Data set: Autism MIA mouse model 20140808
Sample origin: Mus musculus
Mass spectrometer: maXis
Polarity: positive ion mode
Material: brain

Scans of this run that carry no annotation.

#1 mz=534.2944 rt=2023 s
m/z 534.2925/100, 184.0683/41, 520.5001/40, 192.9489/38, 492.2395/32, 485.2455/29, 476.2945/28, 440.1716/26, 95.0087/26, 510.2350/25, 475.2795/25, 513.2604/24, 483.2333/23, 298.1841/23, 431.1942/23, 482.7160/23, 145.0273/22, 136.9369/21, 482.7563/21, 502.4935/21, 519.7181/21, 530.8241/21

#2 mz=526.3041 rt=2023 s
m/z 387.2880/100, 339.2870/77, 184.0736/42, 524.8011/37, 523.7988/32, 493.7361/31, 185.8316/30, 497.3392/29, 524.2915/29, 478.3215/28, 524.3385/27, 250.0180/26, 263.1687/25, 150.0022/25, 278.3159/24, 526.3063/24, 171.1075/23, 102.0912/22, 313.1915/22, 509.3216/22, 133.1313/22, 321.0774/22

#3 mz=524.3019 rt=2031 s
m/z 184.0705/100, 524.3035/53, 522.3541/49, 478.3184/29, 340.2836/28, 104.1062/28, 339.2895/23, 185.0802/23, 341.3019/20, 479.3327/19, 496.3329/17, 336.1071/16, 462.2459/15, 131.0835/15, 357.2114/15, 306.1790/14, 321.0702/14, 455.3735/13, 521.8599/13, 335.7354/13, 364.1182/13, 146.9807/13

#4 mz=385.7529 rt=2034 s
m/z 163.0130/100, 311.1822/95, 312.1830/89, 291.1630/68, 309.1674/68, 104.1073/59, 193.0070/59, 378.1614/56, 362.8749/55, 363.7353/53, 184.0779/52, 324.3245/52, 357.2116/52, 225.1632/50, 294.9414/49, 356.8631/49, 326.1929/48, 267.0767/47, 294.1872/47, 332.2216/47, 337.1581/47, 296.1994/46

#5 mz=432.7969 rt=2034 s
m/z 184.0747/100, 431.2854/58, 328.1747/53, 266.2812/51, 295.2078/48, 431.1944/48, 163.0097/47, 154.9373/46, 281.1562/46, 371.0071/46, 430.2782/46, 385.2708/43, 279.2191/42, 293.1759/42, 345.7116/41, 403.2821/41, 321.2130/41, 410.7840/40, 410.8484/40, 367.1886/39, 112.9890/38, 286.1529/38

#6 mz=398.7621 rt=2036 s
m/z 319.2024/100, 339.2236/98, 184.0794/84, 320.1982/77, 109.1043/70, 277.1369/70, 287.0518/70, 336.2169/70, 359.2723/64, 387.2641/61, 391.3247/60, 125.0043/59, 356.3028/58, 283.1169/57, 311.1869/57, 313.2132/57, 317.1880/55, 323.2226/55, 265.0497/54, 329.1948/54, 312.2283/53, 321.2383/53

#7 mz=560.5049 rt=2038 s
m/z 560.5051/100, 534.2890/25, 443.9388/24, 335.6737/23, 226.9511/22, 558.3724/22, 288.9178/21, 534.8039/21, 539.3153/21, 367.2060/20, 425.2936/20, 105.1141/18, 331.2076/17, 509.9594/17, 518.2823/17, 184.0744/16, 224.7905/16, 240.0981/16, 477.2891/16, 260.1133/16, 496.2892/16, 544.2445/16

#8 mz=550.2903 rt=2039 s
m/z 550.2839/100, 519.3196/54, 413.3002/50, 142.0637/49, 341.3009/46, 518.3279/42, 184.0737/41, 409.2767/39, 219.8009/39, 547.3431/39, 526.3024/37, 163.9963/36, 541.1224/36, 482.7276/35, 530.3710/34, 529.3366/34, 158.1192/32, 387.2858/32, 451.5080/32, 185.1330/32, 385.7550/32, 394.2883/32

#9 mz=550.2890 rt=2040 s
m/z 550.2861/100, 413.2973/47, 547.3629/40, 104.1074/37, 496.7592/36, 507.2510/36, 125.0978/35, 384.7562/34, 387.1313/34, 149.1318/33, 265.2700/32, 184.0849/32, 507.3677/32, 207.1241/31, 526.2791/31, 546.2137/31, 142.9374/30, 293.1686/30, 394.7433/30, 397.2634/30, 508.2395/30, 385.7465/29

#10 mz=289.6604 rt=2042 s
m/z 240.1012/100, 277.1537/85, 184.0743/66, 192.9574/58, 203.1426/58, 211.9480/58, 180.9632/57, 268.1470/54, 139.9928/53, 196.9526/52, 119.0108/49, 190.9572/49, 198.9641/48, 286.1540/48, 259.1137/44, 124.9973/43, 276.7228/43, 104.1055/41, 219.9985/41, 154.9448/40, 215.9501/40, 246.9807/40

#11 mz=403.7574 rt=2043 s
m/z 385.7506/100, 343.1992/89, 403.7520/86, 293.1784/76, 329.1974/76, 394.7639/75, 311.1842/72, 184.0710/71, 386.2466/59, 268.1273/54, 385.2796/54, 235.0441/50, 385.2356/50, 402.2405/50, 147.0892/49, 198.9725/48, 384.7440/48, 107.0803/47, 125.0021/47, 386.7755/47, 309.1693/46, 313.2038/46

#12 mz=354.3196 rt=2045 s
m/z 264.2657/100, 184.0722/88, 313.2879/79, 309.0916/54, 317.1526/49, 214.0085/48, 354.3219/46, 331.3027/45, 111.0612/44, 308.9064/44, 349.7015/43, 185.0817/41, 277.1531/41, 166.0578/39, 124.9955/37, 311.1962/37, 343.3018/37, 262.9174/36, 295.2832/36, 166.1885/35, 306.1481/35, 99.0732/34

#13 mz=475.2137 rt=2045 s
m/z 339.2813/100, 365.7216/50, 433.2493/47, 473.2534/47, 199.0175/43, 81.0981/42, 472.3628/41, 104.9898/40, 312.1897/40, 321.2167/39, 275.1869/38, 335.0694/38, 397.1801/36, 406.7279/36, 412.7251/36, 228.0429/33, 363.1972/33, 466.7441/33, 404.2333/32, 313.2552/31, 371.2640/31, 433.2990/31

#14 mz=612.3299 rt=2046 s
m/z 544.3350/100, 146.9809/75, 255.1664/32, 184.0869/31, 506.1949/30, 591.8499/28, 480.3439/28, 191.1250/27, 166.0706/27, 393.8899/27, 527.2164/27, 322.2119/26, 177.1160/26, 210.0015/26, 104.1034/25, 508.5060/24, 198.9755/24, 341.1683/24, 503.2509/23, 130.0794/22, 178.9414/22, 509.2057/22

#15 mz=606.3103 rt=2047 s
m/z 606.3029/100, 184.0821/47, 339.2814/36, 133.0856/33, 475.3186/28, 604.3680/26, 105.1100/24, 125.0955/24, 162.9514/23, 602.7061/23, 377.1685/22, 528.3080/22, 558.5277/22, 259.1490/21, 476.3095/21, 354.8668/21, 464.2515/21, 603.2872/21, 268.0136/21, 403.2704/21, 104.1033/20, 271.1086/20

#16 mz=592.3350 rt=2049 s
m/z 184.0710/100, 592.3409/59, 274.2047/31, 215.1269/24, 212.1624/23, 342.9738/22, 313.2692/22, 488.2949/22, 239.1470/21, 426.2744/20, 533.2579/20, 576.8240/19, 590.4040/19, 104.1040/18, 534.2386/18, 295.1669/18, 226.9661/17, 398.1990/17, 489.2445/16, 404.1292/15, 341.2563/15, 470.8555/15

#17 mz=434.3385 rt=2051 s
m/z 184.0778/100, 227.1515/79, 434.3408/78, 293.1802/70, 401.8492/70, 303.1315/67, 374.2077/67, 97.9677/65, 240.1286/62, 186.0728/60, 163.1415/59, 240.0947/59, 104.1106/58, 322.9111/58, 259.1453/56, 241.1311/54, 311.2000/54, 332.2248/54, 432.2887/53, 104.1437/52, 181.9834/51, 305.1845/51

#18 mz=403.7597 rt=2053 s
m/z 311.1859/100, 394.7592/81, 180.9544/72, 184.0702/57, 385.7531/54, 328.1041/46, 311.2484/43, 291.1655/41, 395.2609/41, 136.9317/40, 374.7506/40, 367.2591/39, 185.0788/38, 394.2603/38, 343.2093/36, 385.2696/36, 380.2483/35, 339.2231/34, 313.2006/34, 264.2730/32, 275.9260/32, 300.2168/32

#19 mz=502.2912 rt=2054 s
m/z 502.2903/100, 478.3511/54, 120.9611/52, 459.2476/48, 121.0958/38, 169.1079/38, 363.2848/38, 104.1005/37, 91.0542/35, 339.2886/35, 498.8216/34, 420.3460/33, 429.3011/33, 339.3136/30, 481.2284/30, 149.0928/29, 284.1113/29, 164.0064/29, 500.3104/29, 283.1502/28, 379.1595/28, 371.2215/27

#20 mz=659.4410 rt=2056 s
m/z 146.9839/100, 659.4314/95, 544.3492/85, 339.2773/62, 486.3191/59, 269.1669/46, 216.1340/43, 273.1616/41, 101.0562/38, 579.1993/38, 209.1290/38, 218.1559/37, 603.3058/36, 645.3937/36, 161.1237/35, 439.1583/35, 104.1072/35, 184.0730/35, 313.1984/35, 476.3942/35, 480.2908/35, 298.2046/34

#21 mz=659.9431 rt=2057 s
m/z 544.3252/100, 659.9490/93, 485.2607/81, 560.3094/58, 531.1997/54, 184.0744/52, 223.1535/52, 339.2952/51, 297.0074/50, 444.7683/50, 428.2097/47, 598.4899/47, 203.0035/46, 583.8794/46, 205.1448/45, 249.1634/44, 312.9380/44, 403.8810/44, 222.1299/43, 453.7878/43, 657.9723/43, 487.2755/42

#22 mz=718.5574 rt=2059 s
m/z 184.0703/100, 306.2765/72, 718.5629/49, 350.2104/35, 718.5480/32, 169.1181/32, 380.9928/30, 188.1154/28, 269.1569/28, 310.1792/28, 507.3531/27, 133.0876/26, 205.1538/26, 699.4463/26, 410.2597/26, 429.2512/26, 526.1793/26, 246.1623/25, 147.1048/25, 146.9832/24, 216.1339/24, 185.0720/24

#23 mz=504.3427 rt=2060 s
m/z 470.9756/100, 363.2818/92, 425.1906/88, 476.7673/83, 415.1354/80, 209.1893/78, 264.9392/77, 300.0892/73, 479.3455/73, 371.1407/72, 243.1671/70, 361.2740/70, 433.1872/70, 502.2886/70, 319.1915/68, 459.2332/68, 460.8377/67, 461.2905/67, 483.7133/67, 226.0022/65, 447.7884/63, 462.2947/63

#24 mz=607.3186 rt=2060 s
m/z 370.2334/100, 339.3043/86, 391.2336/86, 419.1988/86, 531.8229/86, 266.8977/83, 104.1048/82, 162.9401/79, 242.1542/79, 544.3251/79, 114.0099/76, 358.2341/73, 544.4850/73, 385.2664/71, 265.2597/68, 394.7498/68, 437.1977/68, 109.0709/67, 321.1912/67, 476.3230/67, 198.9610/64, 499.7853/64

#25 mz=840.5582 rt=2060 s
m/z 699.5324/100, 249.1790/78, 840.5652/73, 163.1466/55, 184.0721/55, 319.8597/49, 720.9658/48, 213.1479/48, 794.7783/48, 191.1274/44, 338.2430/43, 250.1687/43, 700.5475/43, 185.0678/42, 452.1371/42, 537.3215/42, 545.3763/40, 101.0561/39, 385.2391/38, 740.5207/38, 742.7138/38, 279.2254/37

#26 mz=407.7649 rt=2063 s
m/z 394.7615/100, 311.1867/45, 149.1318/38, 310.1833/38, 293.1754/37, 385.7448/37, 291.1687/36, 406.2437/33, 312.1936/32, 386.2592/32, 385.9193/30, 78.9264/29, 319.1104/28, 281.2798/28, 385.2869/27, 407.7672/27, 118.8590/27, 305.2233/26, 385.7747/25, 274.1455/25, 184.0715/24, 198.9679/24

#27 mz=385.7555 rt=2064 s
m/z 311.1834/100, 329.1976/60, 293.1830/59, 309.1768/56, 184.0721/52, 294.2831/48, 331.2141/46, 313.2081/41, 240.1629/40, 185.0790/40, 250.2887/36, 327.1778/35, 372.2684/34, 374.7664/34, 91.0580/33, 163.0183/33, 246.1097/33, 183.0691/32, 320.8675/31, 355.6725/31, 383.4488/31, 164.9450/30

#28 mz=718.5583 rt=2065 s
m/z 184.0745/100, 133.0939/79, 575.5093/67, 185.0763/66, 316.2042/64, 716.5241/63, 187.1161/58, 715.4274/56, 233.1367/55, 539.2970/53, 394.7781/52, 241.1778/51, 306.2859/51, 173.1163/50, 159.1335/46, 301.9457/46, 307.2905/46, 492.2973/46, 507.9723/44, 308.2845/43, 356.9262/42, 274.1488/42

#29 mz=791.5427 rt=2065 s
m/z 184.0704/100, 650.5336/51, 791.5378/50, 788.5367/48, 366.8899/41, 169.1055/35, 266.1580/35, 348.9767/35, 716.6913/34, 296.1961/34, 508.2995/34, 788.5923/33, 187.0835/32, 269.1835/32, 754.4990/31, 125.0021/29, 757.4516/29, 218.1561/28, 645.3641/28, 293.1956/27, 147.0990/27, 153.1285/27

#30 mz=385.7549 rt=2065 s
m/z 240.0271/100, 309.1749/99, 311.1895/95, 364.2814/69, 313.2042/64, 383.2589/63, 384.1903/62, 238.2406/60, 291.2036/58, 314.2093/58, 185.0761/57, 253.1594/57, 291.1646/57, 361.2629/57, 163.0325/56, 189.0877/55, 339.3742/55, 144.9818/53, 294.1768/53, 310.1655/53, 332.2128/53, 137.0021/52

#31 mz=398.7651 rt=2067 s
m/z 339.2184/100, 311.1930/60, 335.1961/47, 337.2083/47, 313.2142/46, 136.9973/36, 174.9864/35, 319.2050/34, 315.9668/33, 331.2116/33, 396.7711/33, 233.0634/32, 124.9974/31, 187.1756/31, 186.9254/31, 317.2086/31, 357.2281/30, 397.2228/30, 200.0648/29, 184.0697/29, 293.1704/29, 85.0009/28

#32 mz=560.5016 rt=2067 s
m/z 560.4984/100, 216.9884/35, 325.2091/30, 397.7421/28, 407.9109/28, 184.0737/28, 451.3636/28, 196.1299/27, 504.3432/27, 334.2466/26, 304.8927/25, 398.7500/25, 523.6143/25, 382.8425/24, 409.2574/24, 442.2470/24, 544.4478/24, 241.1897/23, 142.0445/22, 363.2191/22, 424.2684/22, 313.2123/20

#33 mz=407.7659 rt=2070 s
m/z 311.1894/100, 293.1757/88, 331.2180/86, 394.7497/68, 184.0705/60, 313.2001/56, 385.7463/55, 264.2728/50, 379.2719/47, 403.7654/47, 184.0941/46, 310.9049/44, 335.2148/42, 396.2569/42, 266.2681/42, 309.1718/42, 149.1353/37, 329.1989/37, 258.0680/37, 163.0173/36, 181.0356/36, 376.4387/36

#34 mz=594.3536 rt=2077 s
m/z 594.3524/100, 184.0745/44, 187.1266/29, 208.0010/29, 391.3278/27, 524.2975/27, 411.2952/26, 536.2846/26, 592.3732/26, 120.9687/24, 257.0814/24, 482.7863/24, 515.8217/24, 205.1366/23, 215.9965/23, 117.0684/22, 216.9707/22, 173.1185/22, 574.3230/22, 322.2646/21, 512.4941/21, 434.1385/21

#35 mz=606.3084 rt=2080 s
m/z 606.3107/100, 519.2541/47, 544.3373/46, 104.1073/42, 596.0267/42, 233.0638/40, 509.2456/39, 478.3279/39, 173.1031/37, 205.1341/36, 211.0862/35, 475.2061/35, 156.0954/35, 236.9896/35, 214.8003/34, 476.2132/34, 486.2756/33, 275.1768/32, 395.2522/32, 518.5269/32, 603.8339/32, 604.4840/32

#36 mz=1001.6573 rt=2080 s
m/z 522.3541/100, 523.3615/27, 184.0721/19, 524.3558/13, 522.1601/8, 522.2555/8, 524.2863/8, 104.1090/7, 278.1768/7, 474.3266/7, 693.4283/7, 732.5554/6, 526.2745/6, 544.3790/6, 560.4888/6, 757.5498/6, 461.0092/6, 505.3537/6, 545.3445/6, 726.9912/6, 325.2634/5, 483.2463/5

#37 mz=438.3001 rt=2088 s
m/z 438.2943/100, 402.7836/33, 435.2260/33, 435.3380/29, 201.1496/28, 293.3048/28, 266.2747/26, 267.2901/26, 188.1240/25, 243.1243/24, 408.2775/24, 434.2185/24, 121.0369/22, 343.1988/22, 280.7000/21, 415.3188/21, 285.3243/20, 436.7705/20, 145.1066/20, 196.9527/20, 357.2045/20, 330.1955/18

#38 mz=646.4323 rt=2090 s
m/z 485.2632/100, 544.3364/93, 104.1062/82, 486.2651/71, 522.3400/40, 255.0137/37, 243.0496/36, 545.3358/36, 289.9259/35, 238.1026/34, 474.3165/34, 173.0351/33, 137.0045/32, 404.2811/32, 146.9847/32, 305.9787/32, 368.3538/32, 571.4802/32, 477.3238/30, 485.3596/30, 524.2660/30, 335.2221/29

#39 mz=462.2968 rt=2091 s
m/z 460.2862/100, 417.2399/77, 459.8151/50, 399.2317/47, 395.2606/42, 144.8552/40, 159.1412/37, 244.0274/37, 442.2943/35, 459.7767/34, 418.2253/34, 442.2566/34, 339.2905/32, 223.0649/28, 425.7207/27, 442.1730/26, 459.3760/26, 401.1968/25, 176.9943/24, 343.2136/24, 419.2426/24, 447.2721/24

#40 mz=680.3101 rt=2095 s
m/z 545.3449/100, 544.3322/89, 485.2709/88, 184.0785/70, 471.7617/52, 473.0670/52, 117.0879/52, 202.9781/50, 130.0973/48, 195.1142/48, 374.2273/48, 179.0475/47, 283.9136/46, 630.3679/45, 209.1348/45, 371.2100/45, 147.0964/44, 520.3076/44, 522.3643/42, 358.1140/41, 409.2819/41, 657.9164/41

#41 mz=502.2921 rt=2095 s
m/z 502.2881/100, 184.0763/61, 459.2409/32, 441.2271/23, 281.1594/22, 267.0472/19, 443.2447/18, 136.9229/18, 290.1525/18, 339.2898/18, 379.2790/18, 500.3058/18, 379.3116/17, 194.9995/16, 385.2744/16, 478.3622/16, 104.1198/16, 477.7840/16, 234.9342/15, 173.0088/15, 244.0176/15, 499.3659/15

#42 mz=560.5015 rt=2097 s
m/z 560.5029/100, 387.2838/27, 366.1630/23, 339.2464/22, 424.7610/22, 279.6980/21, 331.2296/20, 465.3190/20, 117.0902/20, 509.2595/20, 557.3433/20, 419.2302/18, 100.0872/18, 389.3096/18, 184.0660/17, 105.1039/17, 331.1427/17, 347.9969/16, 540.8222/16, 104.1063/16, 478.3500/16, 147.0990/16

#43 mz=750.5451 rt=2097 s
m/z 146.9810/100, 569.4520/34, 750.5463/28, 695.4492/26, 184.0721/26, 547.4653/22, 549.4709/20, 570.5111/17, 541.8307/16, 324.2138/16, 437.2111/15, 485.2552/15, 242.1547/15, 376.2153/15, 572.4691/14, 208.1442/14, 337.7063/14, 498.3649/14, 249.1879/14, 570.4620/14, 611.5384/14, 571.4758/13

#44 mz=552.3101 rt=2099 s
m/z 552.3098/100, 195.0006/32, 478.3310/30, 482.2563/26, 458.4220/26, 234.1491/23, 104.1034/22, 220.0430/22, 421.2401/20, 497.1806/19, 549.9214/19, 550.2786/19, 217.1794/19, 248.0760/19, 281.9969/19, 391.7697/19, 164.0194/18, 184.0732/18, 510.3418/18, 133.0994/17, 294.1876/17, 522.3680/17

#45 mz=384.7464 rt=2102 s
m/z 324.3244/100, 291.1595/95, 309.1821/82, 296.3328/81, 317.2161/74, 121.0979/73, 147.0868/68, 311.1999/68, 180.9550/66, 281.2295/65, 292.1613/64, 310.1584/62, 368.2659/62, 282.9060/60, 327.1720/58, 293.1823/56, 313.2056/56, 383.1854/56, 153.0594/55, 330.2022/53, 331.2329/53, 162.9487/49

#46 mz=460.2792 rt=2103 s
m/z 460.2834/100, 417.2399/78, 440.3055/23, 93.0670/22, 420.3178/21, 411.7640/19, 431.2771/19, 417.3105/18, 399.0089/16, 351.9696/16, 240.0951/15, 399.2229/15, 139.0908/14, 423.3236/14, 445.3603/14, 421.3213/14, 430.2949/14, 132.0096/13, 295.2114/13, 337.2641/13, 449.9503/13, 176.9950/12

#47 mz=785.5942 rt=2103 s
m/z 184.0733/100, 782.5684/18, 146.9803/17, 649.5168/10, 781.5666/7, 102.0803/6, 185.0775/6, 431.1904/6, 133.0855/6, 161.1264/6, 150.0121/6, 282.1709/5, 262.1892/5, 158.0842/5, 325.8735/5, 112.1178/5, 467.7841/5, 553.2486/5, 586.6992/5, 147.9854/5, 303.6931/5, 186.0795/5

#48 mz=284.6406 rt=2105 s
m/z 136.9286/100, 116.9825/53, 210.9781/53, 172.9487/47, 224.1735/45, 273.1123/45, 162.1197/39, 229.9684/39, 282.8925/39, 228.9744/38, 244.9846/36, 249.1760/36, 165.1108/34, 104.9958/30, 154.9422/30, 199.0060/30, 268.1695/29, 192.9608/28, 119.0367/24, 234.2338/11

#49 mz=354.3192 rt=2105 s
m/z 264.2668/100, 184.0715/77, 331.3049/69, 313.2956/59, 265.2598/56, 349.3032/40, 309.2275/36, 133.0923/35, 109.0958/34, 300.2340/34, 185.0706/34, 252.0342/34, 332.3066/34, 163.1492/31, 333.3055/31, 124.9975/30, 338.8614/29, 339.1653/29, 97.0057/26, 330.2779/26, 97.0508/25, 299.1187/24

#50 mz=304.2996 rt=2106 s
m/z 304.2985/100, 159.0607/30, 215.1823/29, 153.0103/29, 290.1493/28, 91.0504/25, 118.9674/25, 106.0662/24, 212.2636/24, 217.1820/24, 279.9838/24, 235.1753/22, 136.9266/21, 155.1775/20, 166.0910/20, 184.0658/20, 212.2246/18, 240.0888/18, 157.1031/17, 263.8983/16, 269.1801/3

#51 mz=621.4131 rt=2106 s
m/z 621.4128/100, 173.1555/46, 618.9279/46, 364.3119/41, 221.1561/39, 389.2543/39, 328.1891/38, 398.2465/36, 180.0974/36, 103.0630/35, 146.9831/35, 612.1396/35, 293.2023/34, 411.2798/34, 605.8291/33, 184.0685/32, 405.2531/32, 115.1125/31, 503.7992/30, 353.1642/30, 599.3858/30, 161.1137/27

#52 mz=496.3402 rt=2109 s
m/z 496.3346/100, 184.0678/72, 185.0791/65, 104.1049/48, 411.6838/45, 104.0628/42, 457.0010/40, 493.1143/40, 313.2659/38, 341.1391/38, 376.8599/38, 393.2470/38, 247.8913/38, 405.7462/38, 177.0870/37, 306.2736/37, 313.2976/37, 405.0856/37, 479.2292/36, 494.7715/36, 377.2808/35, 98.9882/34

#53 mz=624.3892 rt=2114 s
m/z 184.0744/100, 265.2635/45, 622.4094/40, 624.3945/39, 288.9112/35, 175.1131/28, 295.1910/27, 433.1873/26, 488.0228/25, 456.3846/23, 191.1318/22, 240.1661/21, 374.7973/21, 444.2366/20, 147.1062/20, 439.2674/20, 412.2688/20, 434.7945/20, 484.9614/20, 621.8997/20, 263.1690/19, 413.7316/19

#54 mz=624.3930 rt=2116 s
m/z 184.0711/100, 185.0764/42, 622.4091/42, 618.2808/39, 266.1549/37, 621.4346/37, 129.0699/37, 102.0663/36, 206.1438/35, 338.2474/34, 495.3501/33, 116.9934/32, 103.0712/32, 133.0811/31, 333.2049/31, 366.2392/31, 155.0068/30, 180.9633/30, 133.1063/29, 393.2746/29, 502.3289/29, 387.2722/28

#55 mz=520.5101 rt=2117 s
m/z 184.0711/100, 104.1081/47, 459.2479/45, 504.3299/40, 236.2164/32, 267.1094/30, 382.4504/28, 300.8928/27, 456.2061/27, 124.9953/26, 254.2777/26, 184.0956/25, 252.2714/24, 481.3316/24, 247.2497/23, 481.3903/23, 339.2887/22, 152.0747/20, 265.2699/20, 428.8566/20, 464.2386/20, 264.2711/19

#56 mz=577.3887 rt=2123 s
m/z 577.3815/100, 184.0706/48, 410.7516/48, 420.8965/41, 297.2543/38, 351.7381/36, 147.0964/35, 418.8104/35, 411.7789/35, 428.3704/35, 390.3038/34, 133.0786/33, 418.8511/32, 479.2152/32, 185.0734/31, 389.3287/30, 416.7620/30, 510.8441/30, 214.1450/29, 450.8277/29, 353.2584/29, 170.1127/28

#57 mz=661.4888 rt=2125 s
m/z 661.4790/100, 206.1286/36, 263.2110/36, 281.1865/36, 217.1207/34, 465.0317/34, 293.1890/33, 184.1234/32, 302.8449/32, 318.2018/32, 233.8053/32, 446.8683/32, 145.1209/30, 133.1063/30, 658.4047/29, 187.1353/29, 479.9692/29, 202.1181/28, 236.1462/28, 381.2344/28, 541.3311/28, 133.0855/27

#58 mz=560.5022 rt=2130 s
m/z 560.4969/100, 557.6533/15, 274.9854/15, 311.2064/15, 481.7912/14, 557.4420/14, 118.0560/12, 473.2269/12, 385.7704/12, 422.2152/11, 173.0743/11, 526.3393/11, 338.8944/11, 349.2253/10, 419.2826/10, 523.2054/10, 189.0412/10, 329.0180/10, 339.2752/10, 401.3555/10, 222.9695/9, 240.9244/9

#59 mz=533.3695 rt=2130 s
m/z 533.3645/100, 296.2130/48, 505.5188/47, 230.1434/46, 187.9383/40, 387.2246/40, 510.9969/39, 530.3181/39, 520.5126/39, 361.2704/38, 371.2635/37, 389.2776/35, 115.0378/34, 531.3201/34, 502.4921/33, 418.2571/32, 264.2698/30, 444.7894/30, 184.0684/30, 496.3420/30, 194.1246/29, 323.8804/27

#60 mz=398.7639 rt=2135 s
m/z 293.1750/100, 383.3420/97, 261.8318/77, 137.1301/68, 398.7608/68, 355.3649/65, 396.2292/65, 156.0755/64, 181.0219/64, 311.3012/64, 383.3723/64, 184.0666/63, 295.2009/63, 328.9496/63, 357.1664/63, 370.8347/63, 197.1283/60, 243.2139/60, 297.2201/59, 109.0689/58, 142.9348/58, 245.1933/58

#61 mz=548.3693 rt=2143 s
m/z 548.3618/100, 184.0704/91, 125.0022/62, 125.0267/36, 189.1127/32, 244.2045/32, 180.1030/31, 477.3635/31, 403.7700/28, 258.1227/28, 133.0857/27, 207.9951/27, 107.0640/27, 210.1198/27, 384.7797/27, 546.4277/26, 104.1075/25, 243.2081/25, 433.2785/25, 291.1566/24, 525.3372/24, 441.3372/24

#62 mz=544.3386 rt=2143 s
m/z 544.3382/100, 544.3318/52, 184.0675/39, 485.2670/35, 189.1646/27, 376.7673/27, 463.2027/26, 270.2222/24, 173.1557/23, 378.3089/22, 177.8101/22, 135.0034/21, 341.3292/19, 184.0958/19, 541.3452/19, 146.9761/18, 242.1641/17, 464.2989/17, 530.3488/17, 314.2874/17, 210.9912/17, 306.0683/17

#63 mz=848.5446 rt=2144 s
m/z 184.0767/100, 848.5349/75, 780.5538/56, 597.4906/53, 719.4409/51, 152.9760/47, 191.1194/47, 349.7126/47, 458.2853/47, 135.0056/45, 309.2244/45, 782.5587/45, 563.9969/44, 123.1174/43, 221.1417/42, 598.4600/42, 781.5596/42, 800.0701/42, 272.1802/42, 809.0042/42, 472.2892/41, 451.7870/40
